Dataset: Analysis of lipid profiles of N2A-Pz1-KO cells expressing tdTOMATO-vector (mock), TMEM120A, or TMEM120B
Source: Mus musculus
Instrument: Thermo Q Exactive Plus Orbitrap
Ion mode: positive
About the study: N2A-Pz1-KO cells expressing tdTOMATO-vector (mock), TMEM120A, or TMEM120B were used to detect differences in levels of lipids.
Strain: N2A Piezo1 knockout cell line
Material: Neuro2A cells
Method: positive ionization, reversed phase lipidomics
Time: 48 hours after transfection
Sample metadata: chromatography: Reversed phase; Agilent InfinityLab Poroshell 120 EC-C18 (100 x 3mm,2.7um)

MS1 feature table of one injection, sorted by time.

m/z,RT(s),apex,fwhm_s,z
335.2552,687,2.3e5,8,-
430.3695,687,2.2e5,11,-
487.3753,688,7.7e5,10,1
510.4514,688,4.1e5,12,-
774.5253,688,3.3e5,9,-
383.2132,688,1.9e5,13,-
477.3933,688,1.9e5,13,-
696.5170,688,1.7e5,14,-
442.3521,689,2.8e5,11,-
516.4256,689,2.5e5,15,1
267.2679,689,2.2e5,13,-
1005.0128,689,2.2e5,11,-
1153.1731,689,2.0e5,11,-
460.3628,689,1.0e6,13,1
311.3053,689,8.0e5,13,-
604.4331,689,4.0e5,13,1
365.3133,689,3.3e5,12,-
392.3729,689,2.7e5,11,-
355.2839,689,2.4e5,13,-
459.3253,689,1.9e5,14,1
446.3468,689,1.9e5,12,-
694.5018,689,1.7e5,13,-
502.4098,690,7.2e5,13,1
728.5876,690,5.7e5,12,1
748.5484,690,3.2e5,15,-
677.8952,690,2.3e5,13,1
268.2995,690,1.8e5,14,-
552.4982,691,2.9e5,13,-
766.4856,691,2.5e5,11,1
580.3345,691,2.3e5,23,-
488.3941,691,2.2e5,14,-
362.2896,692,1.0e6,12,1
379.3291,692,5.7e5,11,1
423.3236,692,2.6e5,22,1
357.3472,693,1.9e6,11,1
425.3045,693,3.5e5,13,-
704.5215,693,2.2e5,17,1
367.2451,693,1.8e5,23,-
401.3411,694,1.3e6,15,1
381.3470,694,2.5e5,12,-
584.3682,694,2.5e5,11,1
779.5620,694,1.8e5,15,-
684.5614,695,6.2e5,12,1
469.3648,695,2.4e5,9,-
562.3864,695,9.6e5,13,1
538.4228,695,6.5e5,13,1
746.5322,695,4.0e5,14,1
374.3050,695,3.9e5,11,1
342.3363,695,2.9e5,27,1
403.3609,695,2.6e5,14,-
950.6345,695,2.4e5,10,1
800.5407,695,1.8e5,11,1
311.2941,696,1.2e6,11,1
348.3468,696,4.1e5,13,1
778.5586,696,3.6e5,24,-
367.3203,696,2.3e5,14,-
327.2266,697,1.8e6,13,1
371.3628,697,1.4e6,12,1
313.3209,697,1.2e6,10,-
351.2866,697,9.1e5,9,1
407.3127,697,8.9e5,14,1
353.3021,697,6.5e5,11,1
334.2737,697,5.8e5,10,-
331.3203,697,5.4e5,12,1
415.3564,697,2.1e5,20,-
776.2960,698,1.5e6,17,1
385.3308,698,6.2e5,13,1
798.2778,698,5.5e5,19,1
335.3028,698,4.2e5,9,1
466.4251,698,3.7e5,10,1
356.2791,698,3.5e5,13,-
363.2865,698,3.4e5,18,-
464.4095,698,2.5e5,13,-
409.2297,698,2.4e5,15,-
402.3573,699,1.2e6,17,-
393.3447,699,3.7e5,11,-
450.4146,699,3.2e5,13,-
358.3074,699,2.7e5,12,-
494.3600,699,2.3e5,13,1
480.4059,699,1.9e5,10,-
467.3509,700,1.5e6,11,1
336.3256,700,8.5e5,14,-
462.3954,700,8.3e5,9,1
300.2893,700,6.4e5,10,1
466.3546,700,3.8e5,13,-
490.4268,700,3.7e5,8,1
458.4675,700,3.0e5,13,1
485.3614,700,2.9e5,12,1
511.3579,700,2.4e5,10,-
492.4616,700,2.4e5,10,-
249.1846,700,2.1e5,12,-
534.4878,700,2.0e5,13,1
476.3941,700,1.8e5,12,-
506.4775,700,9.0e5,10,1
640.5351,700,6.4e5,12,1
310.2736,700,4.3e5,11,1
520.4931,700,3.4e5,11,1
821.3539,700,2.6e5,12,-
314.3242,700,2.5e5,12,-
863.4012,700,1.9e5,11,-
758.2847,702,4.0e5,27,-
337.3289,702,2.2e5,13,-
355.2602,703,7.6e5,11,1
414.4301,703,4.3e5,13,-
457.3284,703,3.4e5,13,-
752.5428,704,1.0e6,15,1
720.5165,704,6.9e5,13,1
429.4046,704,2.2e5,11,-
776.2315,704,1.7e5,10,1
610.4071,705,1.6e6,15,1
464.3730,705,1.3e6,12,1
632.3891,705,3.3e5,15,-
450.3572,705,2.7e5,12,1
327.3365,705,1.7e5,14,-
596.5090,706,6.7e5,12,1
358.3311,706,3.8e5,28,1
383.3626,707,3.5e5,12,-
758.4933,708,1.3e6,13,1
383.3151,708,3.9e5,13,1
422.3260,708,2.9e5,11,-
553.4069,708,1.7e5,12,-
423.3076,709,3.4e5,13,-
374.3623,709,2.1e5,20,-
441.3349,709,2.0e5,17,-
430.3523,710,7.9e5,12,1
548.4516,710,3.0e5,13,1
430.3886,710,2.5e5,13,-
435.3076,710,5.2e5,10,1
418.3522,710,4.3e5,15,-
357.3835,710,2.0e5,32,-
320.2919,711,1.8e6,10,1
365.3022,711,1.7e6,12,1
444.4041,711,8.4e5,13,1
259.1900,711,2.8e5,10,-
468.4407,712,1.3e6,13,1
343.3678,712,5.8e5,11,1
552.4829,712,5.7e5,11,-
324.2609,712,1.9e5,8,-
385.4147,712,1.8e5,11,-
618.4123,713,2.3e5,11,1
711.8756,714,5.5e5,11,2
388.3779,714,3.9e5,13,-
689.8937,715,1.4e6,10,2
1356.7990,715,1.3e6,12,1
700.8846,715,1.1e6,7,2
1378.7809,715,7.5e5,13,1
442.4726,715,7.1e5,13,-
323.2576,715,6.5e5,10,-
669.8976,715,4.0e5,8,2
1373.8263,715,2.8e5,11,-
363.3340,715,1.8e5,9,-
610.4435,715,1.8e5,13,-
256.2267,715,1.8e5,9,-
580.4332,716,1.4e6,14,1
399.4304,716,2.9e5,18,1
553.4862,716,1.9e5,12,-
428.4570,716,1.1e6,11,1
240.2682,716,3.9e5,24,-
784.5089,717,7.9e5,10,1
351.3254,717,3.4e5,13,-
1195.2197,717,3.0e5,13,1
602.4150,717,2.7e5,12,-
443.4759,717,2.3e5,10,-
1374.8296,717,1.9e5,13,-
875.4003,718,7.2e5,24,1
225.2088,718,2.7e5,22,-
650.4747,719,8.4e5,13,1
792.5741,719,2.7e5,14,1
599.3452,719,2.5e5,13,2
574.4672,719,2.4e5,16,-
884.5426,719,1.7e5,15,1
292.1022,720,8.4e5,11,1
274.0916,720,7.3e5,9,-
1175.7013,720,6.4e5,11,1
508.4567,720,5.3e5,12,-
628.4305,720,4.4e5,15,1
381.3357,720,2.6e5,11,-
700.5713,720,2.5e5,8,1
588.3542,721,1.2e6,10,2
862.6238,721,1.1e6,9,1
439.3388,721,6.7e5,13,1
854.5377,721,6.4e5,36,1
327.3252,721,3.4e5,12,1
462.4145,721,2.0e5,23,-
390.3935,721,1.8e6,10,1
434.3835,721,1.1e6,12,1
376.3779,721,4.4e5,10,1
343.2628,721,3.6e5,10,-
387.3617,721,2.7e5,14,-
405.3678,721,2.3e5,10,-
388.3205,721,2.2e5,11,-
477.3933,721,1.8e5,13,-
861.3847,722,1.4e6,23,1
388.3586,722,5.6e5,17,1
365.2446,722,4.4e5,9,1
538.3863,722,3.9e5,13,1
411.3246,722,3.5e5,12,-
406.3693,722,2.4e5,10,-
552.1962,722,2.1e5,11,1
847.3689,722,2.0e5,19,-
376.3203,722,2.0e5,15,-
509.4601,722,1.9e5,13,-
348.3255,723,1.1e6,11,1
383.2915,723,4.4e5,12,1
692.4124,723,2.2e5,14,-
370.3673,723,2.1e5,21,-
658.5029,723,2.0e5,9,-
673.5269,724,3.5e5,14,1
750.5637,724,3.0e5,18,1
239.2244,724,1.9e5,21,-
411.3827,725,1.9e5,17,-
319.2627,726,1.6e6,11,1
341.2445,726,7.4e5,13,1
580.5293,726,6.9e5,8,1
777.5825,726,5.7e5,16,-
525.5348,726,4.8e5,13,-
721.5006,726,3.5e5,15,1
753.5098,726,2.3e5,28,-
287.2364,726,1.9e5,12,-
386.3622,726,1.8e5,18,-
461.3982,726,7.9e5,14,1
494.5653,726,5.3e5,13,-
594.5449,726,4.1e5,8,1
738.5634,726,3.8e5,17,1
691.9109,726,2.4e5,14,-
780.5741,727,2.1e5,22,-
395.3513,727,1.9e5,18,-
704.6518,728,1.1e6,6,1
818.5898,728,2.5e5,20,-
612.1626,728,2.2e5,9,1
586.3835,728,2.1e5,13,-
874.5428,728,1.8e5,11,-
425.4459,729,1.4e6,9,1
592.4565,729,5.1e5,11,1
487.4828,729,4.7e5,7,-
338.3286,729,4.7e5,10,-
393.3332,729,4.5e5,13,-
439.4615,729,3.4e5,8,-
311.2576,729,3.0e5,18,-
597.4117,729,2.7e5,8,1
682.6701,729,1.8e5,5,-
574.5187,729,1.7e5,8,-
564.4018,730,9.8e5,15,-
398.3735,730,5.3e5,12,-
411.4303,730,5.2e5,8,1
295.2628,730,3.8e5,11,-
397.4146,730,3.3e5,12,-
538.4824,730,3.2e5,13,-
495.5687,730,2.9e5,13,-
395.3666,730,2.2e5,10,-
443.3878,730,1.9e5,11,-
526.5382,730,1.8e5,14,-
747.5161,731,7.3e5,16,1
388.3778,731,5.9e5,14,1
819.3377,731,5.5e5,38,1
541.5296,731,4.3e5,13,1
445.4358,731,2.3e5,9,-
1209.2349,731,2.2e5,12,-
814.5416,731,2.2e5,13,-
680.5216,731,2.0e5,13,-
377.3406,731,1.9e5,10,-
1119.0208,731,1.8e5,7,-
776.5789,731,1.2e6,15,-
321.3148,731,6.7e5,12,-
769.4980,731,6.5e5,15,1
317.2446,731,6.3e5,10,1
314.3048,731,5.8e5,12,1
876.2895,731,4.1e5,22,1
371.3513,731,4.0e5,13,-
405.2993,731,3.2e5,20,-
850.2499,731,2.8e5,10,1
706.5370,731,2.7e5,18,-
437.2868,731,2.0e5,14,-
442.3262,731,1.9e5,9,-
649.6597,731,1.9e5,8,-
369.3833,732,1.4e6,13,-
422.3598,732,8.4e5,9,1
504.4405,732,7.1e5,13,1
393.3139,732,5.4e5,18,-
515.4065,732,3.4e5,13,-
565.4054,732,3.2e5,18,-
798.5611,732,2.8e5,17,1
400.3779,733,1.6e6,11,1
697.6571,733,1.6e6,8,1
744.5139,733,1.1e6,11,1
796.2617,733,1.1e6,32,-
334.3076,733,5.8e5,9,1
375.1561,733,5.0e5,15,-
382.3673,733,4.8e5,11,-
729.5054,733,3.5e5,13,1
812.5417,733,3.3e5,14,1
387.3462,733,3.3e5,11,-
409.3283,733,2.9e5,13,-
898.2713,733,2.3e5,17,-
526.4614,733,2.2e5,19,-
355.3678,733,2.0e5,13,-
385.3307,733,1.8e5,25,-
376.2970,734,4.7e5,12,-
404.3728,734,4.6e5,11,-
338.3323,734,4.1e5,8,-
396.3943,734,3.7e5,12,-
352.3204,734,2.6e5,12,-
385.4057,734,2.5e5,13,-
712.5116,734,2.3e5,8,-
661.5270,734,2.1e5,9,-
377.3010,734,2.1e5,13,-
509.3958,734,2.1e5,9,-
676.4902,735,1.2e6,16,1
826.5428,735,6.7e5,14,1
752.5062,735,5.0e5,26,-
370.3866,735,4.2e5,10,-
337.1044,735,3.9e5,14,-
698.4721,735,2.9e5,13,-
720.2334,735,2.9e5,11,-
266.1722,735,2.4e5,13,-
385.3457,735,2.1e5,15,-
858.2780,735,1.9e5,22,-
230.0237,735,1.8e5,81,-
776.5426,735,1.7e5,12,-
365.3020,736,9.1e5,12,1
928.5744,736,4.6e5,20,1
365.1353,736,4.5e5,13,-
797.2651,736,4.0e5,13,-
810.5117,736,3.0e5,27,1
367.3565,736,2.7e5,14,-
474.3783,736,2.6e5,13,-
536.4433,736,2.0e5,9,-
470.3832,736,1.9e5,10,-
788.5427,736,1.8e5,18,-
329.2422,736,1.5e6,13,1
770.5294,736,4.1e5,9,1
420.4041,736,3.3e5,11,-
778.5220,736,2.9e5,24,1
802.6519,736,2.6e5,8,1
340.3565,736,2.4e5,13,-
411.2451,736,2.2e5,15,-
1295.2139,736,2.1e5,8,1
748.5476,737,1.5e6,12,1
821.5316,737,4.3e5,14,-
383.3150,737,4.0e5,13,-
516.4254,737,3.8e5,14,-
494.4562,737,2.8e5,10,-
831.4980,737,2.8e5,18,-
345.2783,737,2.8e5,9,-
778.6312,737,1.8e5,8,-
716.2283,737,1.8e5,9,-
384.3830,737,1.7e5,15,-
934.6392,738,1.5e6,10,1
874.2733,738,1.2e6,30,1
326.3413,738,8.1e5,13,1
367.2603,738,5.9e5,9,1
904.5510,738,5.6e5,15,1
896.2554,738,4.3e5,11,1
336.3256,738,3.6e5,17,-
576.4829,738,3.6e5,11,1
939.5946,738,2.6e5,8,1
355.3202,738,2.3e5,9,-
390.3208,738,1.8e5,22,-
838.5582,739,1.7e6,14,1
530.4411,739,1.2e6,15,1
843.5136,739,6.2e5,15,1
544.4567,739,5.1e5,14,1
566.4538,739,4.3e5,13,1
368.3517,739,3.5e5,10,-
793.3235,739,2.7e5,10,-
385.2732,739,2.1e5,14,-
560.4516,739,1.8e5,13,-
618.4720,739,1.8e5,13,-
549.4872,740,9.2e5,13,1
822.5343,740,2.0e5,21,-
743.4824,741,4.2e5,12,1
435.3439,741,2.0e5,13,-
738.5272,742,1.3e6,13,-
417.3354,742,2.3e5,18,-
919.3311,742,2.1e5,32,-
734.4957,742,1.6e6,14,-
858.5171,742,5.1e5,14,-
430.3886,742,5.0e5,14,1
379.3176,742,4.7e5,9,-
756.4776,742,4.0e5,12,1
773.5326,742,3.2e5,13,1
879.4960,742,2.3e5,13,-
413.3619,742,1.9e5,16,-
766.5558,743,6.9e5,5,-
795.5138,743,3.4e5,13,1
602.4984,743,2.3e5,18,-
881.5140,744,9.1e5,10,1
900.5586,744,5.0e5,19,1
410.3174,744,2.7e5,10,-
350.3411,744,2.7e5,12,-
835.5317,745,1.1e6,22,-
857.5138,745,1.1e6,13,-
599.5027,745,9.2e5,13,1
859.5330,745,7.9e5,12,-
339.3253,745,7.7e5,13,1
1406.8113,745,3.1e5,8,1
355.2577,745,2.9e5,10,-
642.4355,745,2.4e5,12,-
903.4961,745,2.0e5,6,-
735.4992,746,7.2e5,16,-
